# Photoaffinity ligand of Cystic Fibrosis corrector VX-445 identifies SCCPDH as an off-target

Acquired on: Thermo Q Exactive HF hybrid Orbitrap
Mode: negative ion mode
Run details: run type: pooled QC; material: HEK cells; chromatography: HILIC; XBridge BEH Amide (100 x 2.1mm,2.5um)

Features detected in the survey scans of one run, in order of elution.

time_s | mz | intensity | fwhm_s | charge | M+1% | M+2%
369 | 963.369 | 6.2e4 | 3 | - | - | -
369 | 589.969 | 4.6e4 | 6 | - | - | -
369 | 182.043 | 2.4e4 | 4 | - | - | -
369 | 691.917 | 1.8e4 | 5 | - | - | -
370 | 997.362 | 6.3e4 | 3 | - | - | -
370 | 895.879 | 2.5e4 | 3 | - | - | -
370 | 725.911 | 2.4e4 | 5 | 2 | 58 | -
370 | 793.398 | 1.1e5 | 4 | 1 | 16 | -
370 | 895.385 | 8.2e4 | 4 | - | - | -
370 | 691.416 | 6.1e4 | 4 | - | - | -
370 | 929.377 | 5.8e4 | 4 | - | - | -
370 | 997.898 | 2.9e4 | 4 | - | - | -
370 | 862.387 | 2.1e4 | 4 | - | - | -
370 | 843.948 | 1.7e4 | 3 | - | - | -
370 | 759.939 | 1.6e4 | 4 | - | - | -
370 | 929.912 | 4.3e4 | 3 | - | - | -
370 | 895.918 | 2.1e4 | 4 | - | - | -
370 | 453.993 | 2.0e4 | 6 | - | - | -
370 | 828.393 | 1.8e4 | 3 | - | - | -
370 | 449.024 | 1.7e4 | 5 | - | - | -
370 | 861.924 | 4.7e4 | 5 | 1 | 23 | -
370 | 968.342 | 2.2e4 | 3 | - | - | -
370 | 827.928 | 2.1e4 | 1 | - | - | -
370 | 657.956 | 4.9e4 | 6 | - | - | -
371 | 114.055 | 3.6e4 | 5 | - | - | -
371 | 1002.874 | 1.7e4 | 1 | - | - | -
371 | 934.348 | 2.6e4 | 3 | - | - | -
371 | 725.943 | 6.5e4 | 5 | 1 | 20 | -
371 | 793.933 | 6.1e4 | 5 | - | - | -
371 | 832.367 | 4.1e4 | 3 | - | - | -
371 | 1002.336 | 2.3e4 | 3 | - | - | -
371 | 832.904 | 2.1e4 | 2 | - | - | -
371 | 866.898 | 1.9e4 | 3 | - | - | -
371 | 1036.329 | 1.7e4 | 2 | - | - | -
371 | 798.374 | 3.8e4 | 3 | 1 | 26 | -
371 | 866.361 | 3.7e4 | 3 | 1 | 31 | -
371 | 112.980 | 3.4e4 | 2 | - | - | -
371 | 968.880 | 2.3e4 | 1 | - | - | -
371 | 764.379 | 3.8e4 | 3 | - | - | -
371 | 900.355 | 3.1e4 | 3 | - | - | -
371 | 696.391 | 2.6e4 | 3 | - | - | -
371 | 939.859 | 1.8e4 | 3 | - | - | -
371 | 900.892 | 1.8e4 | 2 | - | - | -
371 | 730.385 | 3.9e4 | 3 | - | - | -
372 | 735.896 | 5.4e4 | 3 | - | - | -
372 | 798.909 | 2.3e4 | 3 | - | - | -
372 | 599.921 | 7.8e4 | 3 | 1 | 12 | -
372 | 667.908 | 7.4e4 | 3 | 1 | 14 | -
372 | 803.884 | 4.7e4 | 3 | - | - | -
372 | 871.872 | 3.0e4 | 3 | - | - | -
372 | 125.010 | 2.2e4 | 6 | - | - | -
372 | 827.049 | 1.7e4 | 3 | - | - | -
372 | 215.160 | 1.6e5 | 7 | 1 | 9 | -
372 | 126.002 | 4.7e4 | 5 | - | - | -
372 | 691.074 | 2.6e4 | 4 | - | - | -
372 | 759.061 | 2.0e4 | 4 | - | - | -
373 | 531.933 | 9.9e4 | 3 | 1 | 14 | -
373 | 463.945 | 9.3e4 | 3 | 1 | 12 | -
373 | 555.098 | 3.8e4 | 4 | - | - | -
373 | 79.957 | 2.7e4 | 6 | - | - | -
373 | 395.957 | 9.4e4 | 4 | - | - | -
373 | 623.086 | 2.9e4 | 4 | - | - | -
373 | 327.970 | 9.1e4 | 4 | - | - | -
373 | 191.994 | 1.5e5 | 5 | - | - | -
373 | 152.119 | 6.3e4 | 7 | - | - | -
373 | 259.982 | 3.2e4 | 5 | - | - | -
373 | 465.018 | 2.0e4 | 10 | - | - | -
374 | 419.123 | 4.0e4 | 4 | - | - | -
374 | 487.110 | 3.7e4 | 4 | - | - | -
374 | 394.891 | 3.9e4 | 22 | - | - | -
374 | 271.003 | 2.1e4 | 6 | - | - | -
375 | 116.928 | 1.2e5 | 1 | - | - | -
375 | 208.072 | 2.3e4 | 10 | - | - | -
375 | 129.975 | 6.0e4 | 29 | - | - | -
375 | 157.011 | 2.6e4 | 10 | - | - | -
375 | 208.984 | 2.4e4 | 4 | - | - | -
375 | 283.148 | 1.7e4 | 8 | - | - | -
377 | 132.867 | 1.0e5 | 5 | - | - | -
377 | 134.864 | 7.2e4 | 19 | - | - | -
377 | 136.862 | 2.9e4 | 20 | - | - | -
377 | 162.982 | 1.7e4 | 20 | - | - | -
377 | 115.920 | 9.2e4 | 5 | - | - | -
378 | 227.077 | 8.0e4 | 6 | 1 | 9 | -
378 | 217.048 | 1.2e5 | 5 | 1 | 7 | 33
378 | 244.067 | 2.7e4 | 5 | - | - | -
378 | 295.065 | 2.3e4 | 5 | - | - | -
380 | 102.957 | 3.1e4 | 43 | - | - | -
380 | 217.030 | 2.7e4 | 5 | - | - | -
380 | 293.049 | 1.7e4 | 6 | - | - | -
380 | 179.056 | 9.8e4 | 5 | 1 | 6 | -
380 | 326.904 | 3.0e4 | 44 | - | - | -
380 | 242.052 | 2.5e4 | 6 | - | - | -
381 | 225.062 | 7.6e4 | 5 | 1 | 9 | -
381 | 215.033 | 8.4e4 | 5 | - | - | -
383 | 132.867 | 9.5e4 | 12 | - | - | -
386 | 258.916 | 1.9e4 | 42 | - | - | -
386 | 91.030 | 2.1e4 | 7 | - | - | -
389 | 115.920 | 1.6e5 | 9 | - | - | -
390 | 164.956 | 2.2e4 | 43 | - | - | -
391 | 161.045 | 1.8e4 | 4 | - | - | -
391 | 179.056 | 1.2e5 | 5 | 1 | 7 | -
391 | 215.033 | 8.7e4 | 4 | 1 | 7 | 31
392 | 115.920 | 1.5e5 | 3 | - | - | -
392 | 242.052 | 2.2e4 | 4 | - | - | -
392 | 101.024 | 1.8e4 | 6 | - | - | -
392 | 194.924 | 1.7e4 | 44 | - | - | -
392 | 225.062 | 1.0e5 | 5 | - | - | -
392 | 132.867 | 6.5e4 | 2 | - | - | -
392 | 71.014 | 1.6e4 | 5 | - | - | -
393 | 136.891 | 1.4e5 | 2 | - | - | -
393 | 98.939 | 1.4e5 | 2 | - | - | -
393 | 216.854 | 1.3e5 | 2 | - | - | -
393 | 145.923 | 1.2e5 | 2 | - | - | -
393 | 117.928 | 1.1e5 | 2 | - | - | -
393 | 102.932 | 8.0e4 | 2 | - | - | -
393 | 469.781 | 6.3e4 | 24 | 1 | 13 | -
393 | 142.928 | 5.6e4 | 2 | - | - | -
393 | 135.894 | 5.2e4 | 2 | - | - | -
393 | 114.933 | 4.8e4 | 2 | - | - | -
393 | 113.925 | 4.7e4 | 2 | - | - | -
393 | 117.918 | 3.5e4 | 2 | - | - | -
393 | 212.911 | 2.8e4 | 2 | - | - | -
393 | 132.899 | 2.7e4 | 2 | - | - | -
393 | 194.905 | 2.5e4 | 2 | - | - | -
393 | 184.916 | 2.1e4 | 4 | - | - | -
393 | 199.851 | 2.0e4 | 2 | - | - | -
393 | 145.930 | 2.0e4 | 6 | - | - | -
393 | 239.903 | 1.9e4 | 46 | - | - | -
393 | 83.931 | 1.7e4 | 2 | - | - | -
394 | 118.923 | 8.0e4 | 13 | - | - | -
399 | 396.891 | 2.4e4 | 40 | - | - | -
399 | 254.927 | 1.7e4 | 44 | - | - | -
399 | 211.001 | 3.2e4 | 4 | - | - | -
400 | 328.904 | 2.8e4 | 43 | - | - | -
401 | 261.073 | 3.4e4 | 4 | - | - | -
404 | 132.867 | 7.7e4 | 25 | - | - | -
404 | 129.975 | 6.1e4 | 16 | - | - | -
405 | 192.928 | 4.0e4 | 45 | - | - | -
406 | 134.864 | 5.0e4 | 25 | - | - | -
409 | 304.087 | 1.9e4 | 5 | - | - | -
409 | 393.053 | 1.9e4 | 5 | - | - | -
410 | 303.084 | 1.6e5 | 4 | - | - | -
410 | 325.066 | 5.9e4 | 5 | - | - | -
410 | 285.073 | 3.3e4 | 4 | - | - | -
411 | 302.100 | 1.9e4 | 4 | - | - | -
413 | 146.965 | 7.6e4 | 25 | - | - | -
413 | 119.946 | 1.8e4 | 24 | - | - | -
418 | 266.037 | 3.6e4 | 3 | - | - | -
418 | 334.025 | 2.4e4 | 3 | - | - | -
418 | 188.020 | 2.4e4 | 7 | - | - | -
418 | 419.089 | 2.0e4 | 3 | - | - | -
418 | 215.040 | 5.4e4 | 6 | - | - | -
418 | 250.021 | 2.5e4 | 7 | - | - | -
418 | 177.903 | 1.8e4 | 23 | - | - | -
418 | 351.101 | 4.5e4 | 6 | - | - | -
418 | 229.987 | 3.1e4 | 7 | - | - | -
419 | 274.985 | 2.8e4 | 5 | - | - | -
419 | 436.165 | 4.2e4 | 5 | 1 | 17 | -
419 | 173.926 | 1.2e5 | 5 | - | - | -
420 | 676.324 | 2.1e4 | 3 | 1 | 35 | -
420 | 115.920 | 1.6e5 | 3 | - | - | -
420 | 171.946 | 7.4e4 | 7 | - | - | -
420 | 314.044 | 2.7e4 | 4 | - | - | -
420 | 208.072 | 2.2e4 | 6 | - | - | -
420 | 147.926 | 1.8e4 | 5 | - | - | -
420 | 116.995 | 1.7e4 | 16 | - | - | -
420 | 261.132 | 8.5e4 | 4 | 1 | 8 | -
420 | 112.051 | 6.8e4 | 6 | - | - | -
420 | 392.202 | 4.1e4 | 4 | - | - | -
420 | 545.254 | 3.0e4 | 4 | - | - | -
421 | 654.342 | 2.5e4 | 3 | 1 | 27 | -
421 | 107.025 | 5.4e4 | 282 | - | - | -
421 | 423.008 | 2.6e4 | 19 | - | - | -
421 | 469.030 | 2.0e4 | 10 | - | - | -
421 | 421.012 | 1.9e4 | 18 | - | - | -
421 | 134.047 | 5.3e4 | 50 | - | - | -
421 | 261.064 | 4.0e4 | 5 | - | - | -
421 | 284.118 | 2.4e4 | 5 | - | - | -
421 | 226.083 | 2.1e4 | 5 | - | - | -
422 | 108.012 | 1.1e5 | 4 | - | - | -
422 | 170.987 | 3.0e4 | 16 | - | - | -
422 | 192.989 | 2.4e4 | 7 | - | - | -
422 | 401.006 | 2.2e4 | 21 | - | - | -
422 | 170.962 | 4.1e4 | 4 | - | - | -
422 | 78.959 | 1.1e5 | 2 | - | - | -
423 | 323.014 | 3.2e4 | 39 | - | - | -
423 | 308.998 | 3.0e4 | 146 | - | - | -
423 | 319.002 | 2.7e4 | 20 | - | - | -
423 | 124.007 | 2.3e4 | 4 | - | - | -
423 | 433.012 | 2.0e4 | 24 | - | - | -
423 | 333.018 | 1.9e4 | 15 | - | - | -
423 | 373.011 | 3.2e4 | 37 | - | - | -
423 | 390.143 | 3.0e4 | 3 | - | - | -
423 | 455.014 | 2.1e4 | 55 | - | - | -
423 | 383.015 | 2.1e4 | 18 | - | - | -
423 | 305.023 | 2.0e4 | 12 | - | - | -
423 | 286.996 | 1.9e4 | 10 | - | - | -
423 | 321.018 | 1.8e4 | 45 | - | - | -
423 | 301.012 | 1.7e4 | 24 | - | - | -
423 | 264.037 | 6.1e4 | 3 | - | - | -
423 | 274.974 | 3.5e4 | 3 | - | - | -
423 | 273.017 | 2.8e4 | 16 | - | - | -
423 | 242.055 | 1.6e4 | 2 | - | - | -
424 | 187.941 | 7.3e4 | 5 | - | - | -
424 | 349.013 | 2.0e4 | 11 | - | - | -
424 | 128.035 | 1.9e4 | 7 | - | - | -
424 | 130.050 | 1.3e5 | 4 | 1 | 6 | -
424 | 317.006 | 2.2e4 | 8 | - | - | -
424 | 332.025 | 1.9e4 | 3 | - | - | -
424 | 144.991 | 3.1e4 | 44 | - | - | -
424 | 497.173 | 2.3e4 | 3 | - | - | -
424 | 185.007 | 1.8e4 | 4 | - | - | -
424 | 337.029 | 1.7e4 | 14 | - | - | -
425 | 305.079 | 5.0e4 | 4 | - | - | -
425 | 322.069 | 4.8e4 | 4 | - | - | -
425 | 239.087 | 3.8e4 | 3 | - | - | -
425 | 295.050 | 1.8e4 | 4 | - | - | -
425 | 202.998 | 3.9e4 | 3 | - | - | -
425 | 232.931 | 3.2e4 | 5 | - | - | -
425 | 216.854 | 2.1e4 | 6 | - | - | -
425 | 170.991 | 6.9e4 | 4 | - | - | -
425 | 371.066 | 2.8e4 | 4 | - | - | -
425 | 244.960 | 5.0e4 | 5 | - | - | -
425 | 210.910 | 2.3e4 | 6 | - | - | -
425 | 233.971 | 2.2e4 | 6 | - | - | -
425 | 194.905 | 2.1e4 | 8 | - | - | -
425 | 287.052 | 3.6e4 | 4 | - | - | -
426 | 230.944 | 1.8e4 | 6 | - | - | -
426 | 222.978 | 1.7e4 | 4 | - | - | -
426 | 246.960 | 1.9e4 | 6 | - | - | -
427 | 178.972 | 6.5e4 | 7 | - | - | -
427 | 268.942 | 2.2e4 | 7 | - | - | -
427 | 312.948 | 1.8e4 | 4 | - | - | -
431 | 180.973 | 2.2e4 | 11 | - | - | -
431 | 346.994 | 1.9e4 | 6 | - | - | -
431 | 373.210 | 3.1e4 | 5 | - | - | -
433 | 134.894 | 4.6e4 | 15 | - | - | -
433 | 102.957 | 2.3e4 | 11 | - | - | -
433 | 115.920 | 1.5e5 | 11 | - | - | -
433 | 132.867 | 7.3e4 | 17 | - | - | -
433 | 248.961 | 2.3e4 | 10 | - | - | -
434 | 129.975 | 4.6e4 | 10 | - | - | -
435 | 127.051 | 2.5e4 | 4 | - | - | -
435 | 164.956 | 2.1e4 | 12 | - | - | -
437 | 115.920 | 1.4e5 | 9 | - | - | -
440 | 186.038 | 1.7e5 | 10 | - | - | -
440 | 262.973 | 3.6e4 | 8 | - | - | -
440 | 468.119 | 2.8e4 | 5 | - | - | -
440 | 291.029 | 1.7e4 | 5 | - | - | -
440 | 327.079 | 7.5e4 | 6 | - | - | -
441 | 410.087 | 3.2e4 | 4 | - | - | -
441 | 409.079 | 2.9e4 | 4 | - | - | -
441 | 337.034 | 2.9e4 | 6 | - | - | -
441 | 378.038 | 2.5e4 | 3 | - | - | -
441 | 304.079 | 2.5e4 | 5 | - | - | -
441 | 351.009 | 2.4e4 | 28 | - | - | -
441 | 272.995 | 2.3e4 | 7 | - | - | -
441 | 178.006 | 2.0e4 | 8 | - | - | -
441 | 238.010 | 5.4e4 | 7 | - | - | -
441 | 405.018 | 2.7e4 | 14 | - | - | -
441 | 329.005 | 2.5e4 | 7 | - | - | -
441 | 331.002 | 1.8e4 | 11 | - | - | -
441 | 187.941 | 5.5e4 | 11 | - | - | -
441 | 170.991 | 5.2e4 | 5 | - | - | -
441 | 257.969 | 2.5e4 | 7 | - | - | -
441 | 259.979 | 2.1e4 | 5 | - | - | -
441 | 304.986 | 2.0e4 | 11 | - | - | -
441 | 302.022 | 1.8e4 | 3 | - | - | -
441 | 200.973 | 8.1e4 | 6 | - | - | -
441 | 254.026 | 2.8e4 | 10 | - | - | -
441 | 336.993 | 2.2e4 | 26 | - | - | -
441 | 478.075 | 1.8e4 | 5 | - | - | -
441 | 327.005 | 3.6e4 | 5 | - | - | -
441 | 325.998 | 2.7e4 | 5 | - | - | -
441 | 412.088 | 2.0e4 | 4 | - | - | -
441 | 72.009 | 1.8e4 | 4 | - | - | -
441 | 400.132 | 3.8e4 | 5 | - | - | -
441 | 291.008 | 3.6e4 | 57 | - | - | -
441 | 339.035 | 1.9e4 | 5 | - | - | -
441 | 321.062 | 1.7e4 | 4 | - | - | -
441 | 437.024 | 2.2e4 | 16 | - | - | -
442 | 176.009 | 5.7e4 | 8 | - | - | -
442 | 232.931 | 2.5e4 | 11 | - | - | -
442 | 389.006 | 2.3e4 | 41 | - | - | -
442 | 431.061 | 1.8e4 | 4 | - | - | -
442 | 173.093 | 2.9e4 | 4 | - | - | -
442 | 207.947 | 2.4e4 | 9 | - | - | -
442 | 395.066 | 2.2e4 | 8 | - | - | -
442 | 256.985 | 2.1e4 | 6 | - | - | -
442 | 903.967 | 1.7e4 | 5 | - | - | -
443 | 160.061 | 6.2e4 | 5 | - | - | -
443 | 217.976 | 3.6e4 | 8 | - | - | -
443 | 358.136 | 2.2e4 | 4 | - | - | -
445 | 275.054 | 3.1e4 | 5 | - | - | -
445 | 322.013 | 1.9e4 | 6 | - | - | -
445 | 292.000 | 2.2e4 | 4 | - | - | -
446 | 96.970 | 9.0e4 | 50 | - | - | -
447 | 260.958 | 3.4e4 | 4 | - | - | -
447 | 146.965 | 9.3e4 | 40 | - | - | -
447 | 156.947 | 2.5e4 | 5 | - | - | -
447 | 250.982 | 2.2e4 | 4 | - | - | -
447 | 142.011 | 1.8e4 | 5 | - | - | -
447 | 318.970 | 1.7e4 | 5 | - | - | -
449 | 119.946 | 2.0e4 | 22 | - | - | -
449 | 248.961 | 1.9e4 | 21 | - | - | -
449 | 219.955 | 4.3e4 | 6 | - | - | -
449 | 102.957 | 2.0e4 | 20 | - | - | -
452 | 410.032 | 2.1e4 | 12 | - | - | -
453 | 302.052 | 6.4e4 | 12 | - | - | -
454 | 342.045 | 7.8e4 | 12 | - | - | -
454 | 162.839 | 1.9e4 | 18 | - | - | -
456 | 211.001 | 1.7e4 | 7 | - | - | -
458 | 134.864 | 5.2e4 | 22 | - | - | -
458 | 160.841 | 2.0e4 | 14 | - | - | -
459 | 180.973 | 1.8e4 | 20 | - | - | -
460 | 136.862 | 2.2e4 | 18 | - | - | -
461 | 96.970 | 9.2e4 | 9 | - | - | -
461 | 144.923 | 1.1e5 | 8 | - | - | -
461 | 134.894 | 4.9e4 | 6 | - | - | -
461 | 136.891 | 1.9e4 | 5 | - | - | -
462 | 173.926 | 3.8e4 | 18 | - | - | -
462 | 164.956 | 2.2e4 | 21 | - | - | -
463 | 129.975 | 3.4e4 | 21 | - | - | -
463 | 96.970 | 1.0e5 | 2 | - | - | -
464 | 132.867 | 7.5e4 | 11 | - | - | -
464 | 387.115 | 4.6e4 | 5 | - | - | -
465 | 91.030 | 2.9e4 | 78 | - | - | -
466 | 213.049 | 1.4e5 | 3 | 1 | 6 | -
466 | 203.020 | 2.6e4 | 3 | - | - | -
466 | 281.037 | 2.6e4 | 3 | - | - | -
466 | 265.021 | 2.9e4 | 3 | - | - | -
466 | 381.101 | 2.2e4 | 2 | - | - | -
467 | 313.113 | 7.6e4 | 3 | 1 | 10 | -
467 | 230.039 | 4.7e4 | 2 | - | - | -
467 | 227.984 | 2.1e4 | 3 | - | - | -
467 | 164.038 | 1.8e4 | 2 | - | - | -
467 | 127.051 | 1.5e5 | 3 | 1 | 7 | -
467 | 336.079 | 4.6e4 | 2 | - | - | -
467 | 244.986 | 2.8e4 | 6 | - | - | -
467 | 331.996 | 2.3e4 | 3 | - | - | -
468 | 200.997 | 2.0e4 | 8 | - | - | -
468 | 314.097 | 9.2e4 | 3 | 1 | 13 | -
468 | 346.034 | 2.7e4 | 3 | - | - | -
468 | 146.037 | 4.6e4 | 3 | - | - | -
468 | 182.987 | 1.7e4 | 22 | - | - | -
469 | 267.010 | 2.5e4 | 7 | - | - | -
469 | 135.029 | 2.0e4 | 10 | - | - | -
469 | 348.035 | 2.0e4 | 4 | - | - | -
469 | 463.022 | 1.7e4 | 9 | - | - | -
469 | 127.050 | 1.0e5 | 2 | - | - | -
469 | 188.981 | 2.5e4 | 6 | - | - | -
469 | 302.991 | 1.7e4 | 8 | - | - | -
469 | 96.970 | 1.1e5 | 7 | - | - | -
469 | 170.991 | 7.0e4 | 6 | - | - | -
469 | 133.014 | 5.8e4 | 7 | - | - | -
470 | 245.971 | 1.6e5 | 5 | - | - | -
470 | 286.974 | 9.4e4 | 5 | - | - | -
470 | 183.970 | 8.2e4 | 5 | - | - | -
470 | 185.006 | 3.5e4 | 5 | - | - | -
470 | 147.042 | 3.2e4 | 4 | - | - | -
470 | 331.046 | 2.7e4 | 5 | - | - | -
470 | 285.001 | 2.6e4 | 7 | - | - | -
470 | 153.000 | 2.3e4 | 5 | - | - | -
470 | 252.995 | 2.1e4 | 5 | - | - | -
470 | 528.081 | 1.6e4 | 5 | - | - | -
470 | 347.019 | 7.4e4 | 5 | - | - | -
470 | 484.118 | 3.5e4 | 4 | - | - | -
470 | 168.990 | 3.5e4 | 7 | - | - | -
470 | 201.981 | 2.7e4 | 5 | - | - | -
470 | 372.995 | 2.2e4 | 7 | - | - | -
470 | 115.003 | 1.6e4 | 5 | - | - | -
470 | 266.005 | 7.8e4 | 7 | - | - | -
470 | 359.045 | 5.8e4 | 6 | - | - | -
470 | 94.995 | 4.9e4 | 9 | - | - | -
470 | 435.041 | 3.3e4 | 5 | - | - | -
470 | 390.871 | 1.7e4 | 9 | - | - | -
470 | 346.011 | 8.5e4 | 5 | - | - | -
470 | 168.027 | 8.0e4 | 8 | - | - | -
470 | 369.000 | 6.2e4 | 6 | - | - | -
470 | 293.099 | 5.5e4 | 4 | - | - | -
470 | 191.019 | 4.5e4 | 5 | - | - | -
470 | 202.997 | 3.9e4 | 6 | - | - | -
470 | 244.023 | 3.3e4 | 5 | - | - | -
470 | 235.004 | 2.6e4 | 6 | - | - | -
470 | 353.027 | 2.3e4 | 7 | - | - | -
470 | 129.019 | 1.8e4 | 5 | - | - | -
471 | 187.941 | 7.1e4 | 7 | - | - | -
471 | 515.047 | 3.7e4 | 4 | - | - | -
471 | 381.019 | 2.0e4 | 8 | - | - | -
471 | 349.020 | 4.6e4 | 4 | - | - | -
471 | 371.000 | 4.0e4 | 5 | - | - | -
471 | 506.100 | 3.7e4 | 5 | - | - | -
471 | 538.036 | 2.5e4 | 4 | 1 | 32 | 66
471 | 299.016 | 2.1e4 | 7 | - | - | -
471 | 220.988 | 2.1e4 | 5 | - | - | -
471 | 100.933 | 1.7e5 | 1 | - | - | -
471 | 214.033 | 5.6e4 | 8 | - | - | -
471 | 443.016 | 1.7e4 | 9 | - | - | -
471 | 537.024 | 1.7e4 | 3 | - | - | -
471 | 382.997 | 2.0e4 | 7 | - | - | -
